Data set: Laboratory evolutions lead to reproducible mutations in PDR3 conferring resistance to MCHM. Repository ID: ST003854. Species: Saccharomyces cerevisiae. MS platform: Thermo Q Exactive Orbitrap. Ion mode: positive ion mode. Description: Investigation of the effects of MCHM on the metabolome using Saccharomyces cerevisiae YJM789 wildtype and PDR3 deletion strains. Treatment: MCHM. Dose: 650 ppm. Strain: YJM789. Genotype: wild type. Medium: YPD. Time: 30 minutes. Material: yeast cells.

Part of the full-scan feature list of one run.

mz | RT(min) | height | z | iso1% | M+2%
102.128 | 0.02 | 1.9e7 | - | - | -
102.128 | 0.13 | 1.9e7 | - | - | -
61.041 | 0.13 | 1.3e7 | - | - | -
105.043 | 0.13 | 5.8e6 | - | - | -
240.181 | 0.18 | 2.2e8 | 1 | 11 | -
245.136 | 0.18 | 6.5e7 | 1 | 11 | -
268.212 | 0.18 | 3.8e7 | 1 | 12 | -
223.154 | 0.18 | 1.9e7 | - | - | -
289.162 | 0.18 | 1.7e7 | - | - | -
312.238 | 0.18 | 1.2e7 | - | - | -
261.110 | 0.18 | 5.8e6 | - | - | -
284.207 | 0.20 | 5.8e7 | 1 | 13 | -
64.017 | 0.20 | 2.2e7 | - | - | -
61.041 | 0.20 | 2.1e7 | - | - | -
432.238 | 0.20 | 5.9e6 | 1 | 24 | -
460.270 | 0.20 | 4.4e6 | 1 | 33 | -
254.196 | 0.20 | 3.0e6 | - | - | -
138.055 | 0.21 | 1.0e7 | - | - | -
180.102 | 0.21 | 6.3e6 | - | - | -
165.112 | 0.21 | 5.2e6 | - | - | -
181.097 | 0.21 | 3.0e6 | - | - | -
74.097 | 0.22 | 1.3e7 | - | - | -
60.045 | 0.22 | 1.2e7 | 1 | 2 | -
100.076 | 0.22 | 8.9e6 | 1 | 6 | -
86.061 | 0.22 | 4.0e6 | - | - | -
111.520 | 0.22 | 3.9e6 | - | - | -
132.102 | 0.22 | 2.7e6 | - | - | -
215.049 | 0.22 | 2.6e6 | - | - | -
131.534 | 0.22 | 2.6e6 | - | - | -
169.097 | 0.22 | 2.2e6 | - | - | -
144.048 | 0.25 | 3.0e6 | - | - | -
124.040 | 0.26 | 4.7e7 | 1 | 7 | -
155.082 | 0.29 | 2.2e7 | 1 | 7 | -
105.043 | 0.30 | 9.0e6 | - | - | -
220.118 | 0.30 | 6.4e6 | 1 | 9 | -
171.077 | 0.32 | 4.6e6 | 1 | 8 | -
130.050 | 0.33 | 4.4e7 | 1 | 5 | 1
101.072 | 0.33 | 9.6e6 | - | - | -
74.097 | 0.34 | 7.4e6 | - | - | -
129.066 | 0.34 | 4.1e6 | - | - | -
123.056 | 0.36 | 1.6e7 | 1 | 6 | -
61.041 | 0.39 | 2.0e7 | - | - | -
159.077 | 0.40 | 4.4e6 | 1 | 7 | -
207.186 | 0.40 | 2.7e6 | 1 | 12 | -
193.170 | 0.41 | 1.5e7 | 1 | 12 | -
74.097 | 0.41 | 8.2e6 | - | - | -
102.128 | 0.43 | 2.1e7 | - | - | -
179.155 | 0.43 | 9.0e6 | 1 | 12 | -
227.155 | 0.43 | 2.4e6 | 1 | 15 | -
165.139 | 0.45 | 4.9e6 | 1 | 11 | -
130.159 | 0.47 | 3.4e6 | 1 | 10 | -
171.186 | 0.48 | 4.8e6 | 1 | 10 | -
212.103 | 0.48 | 3.2e6 | 1 | 9 | -
151.123 | 0.49 | 1.1e7 | 1 | 10 | -
163.123 | 0.51 | 2.6e6 | 1 | 12 | -
102.128 | 0.52 | 2.6e7 | - | - | -
64.017 | 0.52 | 1.5e7 | - | - | -
243.149 | 0.52 | 8.3e6 | 1 | 16 | -
137.108 | 0.55 | 2.1e7 | 1 | 8 | -
151.087 | 0.55 | 4.0e6 | - | - | -
149.108 | 0.55 | 3.7e6 | 1 | 9 | -
227.103 | 0.55 | 2.3e6 | 1 | 10 | -
123.092 | 0.59 | 8.8e6 | 1 | 8 | -
135.092 | 0.59 | 3.9e6 | 1 | 8 | -
74.097 | 0.60 | 9.1e6 | - | - | -
232.155 | 0.61 | 3.4e6 | 1 | 12 | -
101.072 | 0.63 | 7.0e6 | - | - | -
316.212 | 0.63 | 3.3e6 | 1 | 17 | -
118.123 | 0.64 | 3.2e6 | 1 | 6 | -
94.066 | 0.64 | 2.3e6 | - | - | -
218.139 | 0.67 | 1.0e7 | 1 | 11 | -
101.072 | 0.67 | 7.8e6 | - | - | -
209.129 | 0.67 | 5.3e6 | 1 | 12 | -
64.017 | 0.69 | 2.7e7 | - | - | -
102.128 | 0.71 | 1.8e7 | - | - | -
60.082 | 0.71 | 2.8e6 | - | - | -
204.123 | 0.73 | 2.3e8 | 1 | 10 | 1
88.113 | 0.73 | 1.7e7 | 1 | 6 | -
137.046 | 0.75 | 2.7e7 | 1 | 6 | 1
159.028 | 0.75 | 2.4e6 | 1 | 5 | -
104.108 | 0.76 | 1.1e8 | 1 | 5 | -
64.017 | 0.76 | 2.4e7 | - | - | -
74.097 | 0.76 | 1.4e7 | - | - | -
104.108 | 0.77 | 1.1e8 | 1 | 5 | -
64.017 | 0.77 | 2.7e7 | - | - | -
160.076 | 0.77 | 5.0e6 | 1 | 12 | -
122.097 | 0.79 | 9.3e7 | 1 | 9 | -
105.070 | 0.79 | 1.6e7 | 1 | 8 | -
160.133 | 0.79 | 5.8e6 | 1 | 8 | -
146.097 | 0.79 | 4.7e6 | 1 | 12 | -
74.097 | 0.80 | 2.3e7 | - | - | -
64.017 | 0.81 | 2.4e7 | - | - | -
83.061 | 0.81 | 2.0e7 | - | - | -
146.118 | 0.83 | 2.6e7 | 1 | 7 | -
74.097 | 0.83 | 2.4e7 | - | - | -
102.128 | 0.84 | 1.7e7 | - | - | -
101.072 | 0.84 | 6.2e6 | - | - | -
166.087 | 0.84 | 2.5e6 | 1 | 10 | -
169.076 | 0.87 | 5.6e6 | 1 | 11 | -
183.113 | 0.89 | 3.6e6 | 1 | 9 | -
153.041 | 0.91 | 5.8e6 | 1 | 10 | -
105.043 | 0.92 | 1.3e7 | 1 | 4 | -
110.061 | 0.92 | 4.4e6 | 1 | 7 | -
83.061 | 0.93 | 2.9e7 | - | - | -
61.041 | 0.93 | 2.1e7 | - | - | -
153.041 | 0.93 | 1.0e7 | 1 | 5 | 10
102.128 | 0.99 | 1.5e7 | - | - | -
101.072 | 0.99 | 4.9e6 | - | - | -
140.068 | 0.99 | 3.7e6 | - | - | -
74.097 | 1.00 | 1.9e7 | - | - | -
131.534 | 1.00 | 3.0e6 | - | - | -
137.046 | 1.01 | 4.4e6 | 1 | 16 | -
118.087 | 1.04 | 6.0e8 | 1 | 0 | -
235.165 | 1.04 | 5.6e7 | 1 | 10 | 1
119.090 | 1.04 | 3.3e7 | 1 | 2 | 1
140.068 | 1.04 | 1.9e7 | - | - | -
257.147 | 1.04 | 1.2e7 | 1 | 10 | 1
58.066 | 1.04 | 4.4e6 | 1 | 3 | -
64.017 | 1.05 | 3.1e7 | 1 | 2 | -
229.155 | 1.05 | 1.6e7 | 1 | 11 | -
137.046 | 1.05 | 1.4e7 | 1 | 5 | -
269.088 | 1.05 | 8.3e6 | 1 | 11 | -
131.534 | 1.05 | 4.8e6 | - | - | -
298.097 | 1.05 | 3.6e6 | 1 | 11 | -
291.070 | 1.05 | 2.4e6 | 1 | 10 | -
83.061 | 1.07 | 5.5e7 | - | - | -
60.045 | 1.07 | 6.9e6 | 1 | 3 | -
61.041 | 1.09 | 2.4e7 | - | - | -
138.092 | 1.11 | 1.3e8 | 1 | 0 | -
121.065 | 1.11 | 1.2e8 | 1 | 9 | -
139.095 | 1.11 | 1.1e7 | 1 | 4 | -
263.139 | 1.12 | 2.5e6 | - | - | -
215.139 | 1.13 | 5.2e6 | 1 | 12 | -
245.186 | 1.13 | 5.1e6 | 1 | 11 | -
131.534 | 1.13 | 4.9e6 | - | - | -
61.040 | 1.15 | 2.7e7 | - | - | -
111.021 | 1.15 | 7.8e6 | - | - | -
111.520 | 1.15 | 7.8e6 | 1 | 4 | -
112.018 | 1.15 | 3.1e6 | - | - | -
64.017 | 1.16 | 2.8e7 | - | - | -
258.109 | 1.17 | 2.6e6 | 1 | 10 | -
274.092 | 1.19 | 5.0e6 | 1 | 13 | -
74.097 | 1.20 | 2.3e7 | - | - | -
229.155 | 1.20 | 7.2e6 | 1 | 13 | -
169.076 | 1.24 | 2.7e6 | 1 | 11 | -
138.092 | 1.25 | 9.5e7 | 1 | 9 | -
121.065 | 1.25 | 8.9e7 | 1 | 9 | -
74.097 | 1.27 | 2.6e7 | 1 | 4 | -
140.068 | 1.27 | 1.0e7 | - | - | -
202.180 | 1.27 | 5.2e6 | 1 | 12 | -
101.072 | 1.27 | 3.1e6 | - | - | -
83.061 | 1.28 | 1.2e8 | 1 | 5 | -
61.040 | 1.28 | 2.7e7 | - | - | -
102.128 | 1.28 | 2.3e7 | - | - | -
112.087 | 1.28 | 4.6e6 | - | - | -
110.021 | 1.28 | 3.9e6 | - | - | -
130.098 | 1.29 | 1.1e7 | 1 | 6 | -
58.066 | 1.31 | 3.0e6 | - | - | -
118.082 | 1.31 | 2.4e6 | - | - | -
247.177 | 1.32 | 1.7e7 | 1 | 10 | -
140.068 | 1.33 | 3.6e7 | - | - | -
156.042 | 1.33 | 9.6e6 | - | - | -
110.021 | 1.33 | 5.0e6 | - | - | -
86.097 | 1.33 | 3.3e6 | - | - | -
268.104 | 1.35 | 1.8e8 | 1 | 10 | 1
136.062 | 1.35 | 1.2e7 | 1 | 6 | -
133.105 | 1.35 | 3.2e6 | - | - | -
118.090 | 1.35 | 3.1e6 | - | - | -
269.101 | 1.35 | 2.8e6 | - | - | -
83.061 | 1.37 | 1.1e8 | - | - | -
118.087 | 1.39 | 6.7e8 | 1 | 0 | 6
235.165 | 1.39 | 1.0e8 | 1 | 10 | 1
257.147 | 1.39 | 4.9e7 | 1 | 10 | 1
119.090 | 1.39 | 3.7e7 | 1 | 2 | -
273.121 | 1.39 | 5.1e6 | - | - | -
231.145 | 1.39 | 4.5e6 | 1 | 11 | -
215.139 | 1.39 | 3.7e6 | 1 | 12 | -
141.072 | 1.39 | 2.8e6 | 1 | 8 | -
319.060 | 1.39 | 2.8e6 | - | - | -
86.097 | 1.40 | 2.8e7 | - | - | -
231.171 | 1.40 | 2.6e7 | 1 | 12 | -
284.099 | 1.41 | 2.7e7 | 1 | 10 | -
64.017 | 1.41 | 1.7e7 | - | - | -
152.057 | 1.41 | 1.1e7 | - | - | -
265.155 | 1.41 | 3.3e6 | 1 | 13 | -
138.055 | 1.43 | 7.3e6 | - | - | -
521.197 | 1.43 | 4.6e6 | - | - | -
499.215 | 1.43 | 3.6e6 | - | - | -
144.066 | 1.43 | 2.7e6 | - | - | -
262.098 | 1.43 | 2.3e6 | - | - | -
114.067 | 1.44 | 2.3e7 | 1 | 5 | -
132.096 | 1.44 | 8.6e6 | - | - | -
166.086 | 1.45 | 1.2e9 | 1 | 10 | -
120.081 | 1.45 | 2.1e8 | 1 | 4 | -
217.155 | 1.45 | 1.0e7 | - | - | -
136.048 | 1.45 | 6.9e6 | - | - | -
103.055 | 1.45 | 5.5e6 | - | - | -
149.060 | 1.45 | 4.2e6 | - | - | -
118.066 | 1.45 | 4.2e6 | - | - | -
167.084 | 1.45 | 3.9e6 | - | - | -
